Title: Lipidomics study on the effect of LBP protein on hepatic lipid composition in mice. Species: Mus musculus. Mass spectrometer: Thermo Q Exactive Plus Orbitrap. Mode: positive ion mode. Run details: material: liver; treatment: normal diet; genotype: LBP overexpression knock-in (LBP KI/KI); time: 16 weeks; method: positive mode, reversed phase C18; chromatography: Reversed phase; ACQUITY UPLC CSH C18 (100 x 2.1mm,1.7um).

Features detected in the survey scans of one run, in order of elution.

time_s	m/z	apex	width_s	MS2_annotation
962	823.682	5.1e6	7
963	844.742	1.6e7	10	TG 50:4, C53H94O6 [M+NH4]+
963	1471.042	1.9e6	7
965	894.758	1.3e7	13	TG 54:7, C57H96O6 [M+NH4]+
965	849.698	7.0e6	10
965	899.713	6.2e6	13
965	944.774	5.1e6	6
965	949.729	2.6e6	6
965	970.790	1.8e6	6	TG 60:11, C63H100O6 [M+NH4]+
966	872.768	5.4e6	14
967	875.713	1.1e7	18
970	896.773	2.0e7	7
970	1276.359	2.8e6	5
971	870.758	2.4e7	12
973	920.774	4.7e7	6
973	925.729	2.0e7	6
973	946.789	9.2e6	6
973	948.803	8.2e6	6
973	951.745	3.9e6	7
973	941.703	3.1e6	6
976	832.742	2.1e6	7	TG 49:3, C52H94O6 [M+NH4]+
978	858.759	3.1e6	8	TG 51:4, C54H96O6 [M+NH4]+
983	896.773	5.0e7	7
983	922.789	2.3e7	5
983	901.728	2.0e7	7
983	927.744	9.1e6	5
983	917.703	2.7e6	5
983	951.821	2.2e6	7
984	794.726	1.7e7	6
984	799.682	5.3e6	6
984	768.711	4.2e6	6
984	1351.378	2.8e6	6
984	1350.378	2.1e6	6
985	820.742	5.7e7	5	TG 48:2, C51H94O6 [M+NH4]+
985	825.697	1.6e7	7
985	841.672	2.0e6	5
985	904.834	2.0e6	7
987	846.758	2.0e8	7
987	851.713	4.1e7	5
987	867.687	5.4e6	5
987	930.851	4.6e6	7
987	916.837	4.1e6	7
987	1680.435	2.7e6	5
987	211.686	2.2e6	7
988	1706.450	2.3e6	5
989	872.774	2.9e8	6
989	877.728	5.1e7	6	C55H98O6 [M+Na]+
989	942.852	7.0e6	6
989	893.703	6.7e6	6
989	956.868	6.4e6	6
989	218.190	3.6e6	6
989	1732.468	3.3e6	5
989	746.851	3.1e6	5
989	218.441	2.2e6	6
991	898.789	9.2e7	5	TG 54:5, C57H100O6 [M+NH4]+
991	903.744	1.7e7	8	C57H100O6 [M+Na]+
991	927.823	5.9e6	6
991	269.227	2.5e6	6
991	968.868	2.0e6	8
991	982.884	1.9e6	5
992	910.789	1.9e6	8	TG 55:6, C58H100O6 [M+NH4]+
993	922.789	5.1e7	7
993	927.744	1.8e7	5
993	896.774	1.0e7	5
993	950.818	7.6e6	5
993	948.805	6.5e6	12
993	901.730	3.7e6	5
993	953.761	2.3e6	9
993	943.719	2.2e6	5
995	1425.396	2.1e6	4
996	834.758	5.9e6	7	TG 49:2, C52H96O6 [M+NH4]+
996	808.742	1.9e6	7
997	839.713	2.5e6	7
999	860.774	1.4e7	7	TG 51:3, C54H98O6 [M+NH4]+
999	865.729	6.5e6	7
999	886.790	5.6e6	7	TG 53:4, C56H100O6 [M+NH4]+
999	891.745	2.5e6	7
1000	929.760	1.1e7	7	C59H102NaO6+
1000	952.832	3.8e6	11
1000	955.776	1.8e6	11
1001	898.789	5.6e7	5
1001	924.805	2.6e7	8	TG 56:6, C59H102O6 [M+NH4]+
1001	903.744	2.2e7	5
1001	919.719	2.7e6	5
1005	822.758	1.9e8	5	TG 48:1, C51H96O6 [M+NH4]+
1005	853.728	3.1e7	8
1005	827.713	1.6e7	5
1005	801.697	1.4e7	5
1005	549.490	6.4e6	5	C35H66O5 [M+H-H2O]+
1005	523.474	5.8e6	4	C33H63O4+
1005	951.823	4.8e6	11
1005	906.850	4.3e6	5
1005	869.703	4.1e6	8
1005	892.836	3.9e6	8	C56H110NO6+
1005	1658.451	3.9e6	4
1005	1633.439	3.8e6	4
1005	881.837	3.2e6	6
1005	1684.467	3.2e6	6
1005	205.686	2.0e6	5
1007	848.773	4.4e8	6	TG 50:2, C53H98O6 [M+NH4]+
1007	796.742	1.9e8	5	TG 46:0, C49H94O6 [M+NH4]+
1007	918.851	8.5e6	6
1007	932.867	8.2e6	8
1007	551.506	5.8e6	5
1007	866.820	5.0e6	6
1007	212.190	4.9e6	6
1007	577.521	3.8e6	8
1007	212.196	3.0e6	5
1007	212.441	2.8e6	6
1007	1680.514	2.2e6	5
1007	212.447	1.9e6	5
1008	874.789	8.3e8	5
1008	900.804	1.9e8	6
1008	879.744	5.8e7	6
1008	958.883	1.2e7	5
1008	944.868	1.2e7	5
1008	218.694	9.7e6	5
1008	575.506	9.3e6	6
1008	218.945	6.1e6	5
1008	895.718	6.0e6	6
1008	1736.497	5.8e6	5
1008	601.522	5.1e6	5	C39H70O5 [M+H-H2O]+
1008	218.701	4.6e6	5
1008	1710.481	4.2e6	6
1008	218.951	2.8e6	5
1008	846.758	2.7e6	5	TG 50:3, C53H96O6 [M+NH4]+
1008	984.901	2.6e6	8
1008	916.833	2.5e6	5
1008	847.764	2.5e6	6
1008	970.884	2.4e6	8
1008	301.544	2.4e6	8
1008	1706.531	2.4e6	5
1008	225.198	2.1e6	6
1008	1731.540	2.1e6	4
1009	1762.514	1.9e6	6
1010	905.760	1.6e7	9
1010	926.820	1.5e7	12	TG 56:5, C59H104O6 [M+NH4]+
1012	921.730	2.0e6	10
1014	931.776	5.5e6	11	C59H104O6 [M+Na]+
1016	810.758	2.4e7	6
1016	862.789	1.9e7	6	TG 51:2, C54H100O6 [M+NH4]+
1016	836.773	1.3e7	6	TG 49:1, C52H98O6 [M+NH4]+
1016	815.713	9.1e6	6
1016	867.744	7.5e6	6
1016	841.729	5.1e6	6
1016	952.836	3.5e6	11
1017	888.805	1.4e7	7	TG 53:3, C56H102O6 [M+NH4]+
1017	893.760	5.8e6	7	C56H102NaO6+
1017	914.821	2.5e6	7	TG 55:4, C58H104O6 [M+NH4]+
1023	881.759	2.4e7	10	C55H102O6 [M+Na]+
1023	946.883	1.1e7	7
1023	960.898	1.0e7	6
1023	907.775	6.8e6	10
1023	871.718	3.0e6	10
1023	1714.514	3.0e6	9
1023	932.864	2.9e6	8
1023	897.734	2.5e6	10
1024	850.789	1.2e9	6
1024	876.804	6.4e8	6	TG 52:2, C55H102O6 [M+NH4]+
1024	902.820	1.4e8	6	TG 54:3, C57H104O6 [M+NH4]+
1024	577.521	3.6e7	5	C37H69O4+
1024	855.744	2.7e7	7
1024	1657.527	2.6e7	5
1024	920.867	1.8e7	6
1024	934.882	1.7e7	6
1024	1683.543	1.5e7	5
1024	880.831	1.4e7	7
1024	212.694	1.2e7	5
1024	212.700	8.2e6	6
1024	603.537	7.4e6	5	C39H72O5 [M+H-H2O]+
1024	212.944	7.3e6	6
1024	1662.482	7.1e6	6
1024	219.197	7.1e6	6
1024	1688.496	5.6e6	9
1024	1709.557	4.9e6	5
1024	212.951	4.6e6	6
1024	219.448	4.3e6	6
1024	845.703	4.1e6	10
1024	219.204	4.0e6	6
1024	219.455	2.4e6	6
1024	1736.577	2.3e6	6
1024	986.914	2.0e6	6
1024	972.898	2.0e6	7
1025	824.773	2.1e9	5
1025	551.505	1.1e8	6
1025	829.728	3.4e7	10
1025	894.851	3.3e7	7
1025	1631.512	3.2e7	5
1025	908.866	2.8e7	6
1025	206.190	2.2e7	6
1025	928.836	1.7e7	9	TG 56:4, C59H106O6 [M+NH4]+
1025	206.196	1.5e7	5
1025	206.441	1.3e7	5
1025	206.447	8.3e6	5
1025	301.549	5.5e6	5
1025	313.275	4.3e6	7
1025	778.769	3.9e6	6
1025	301.539	3.3e6	6
1025	523.474	2.7e6	6	C33H63O4+
1025	824.348	2.1e6	6
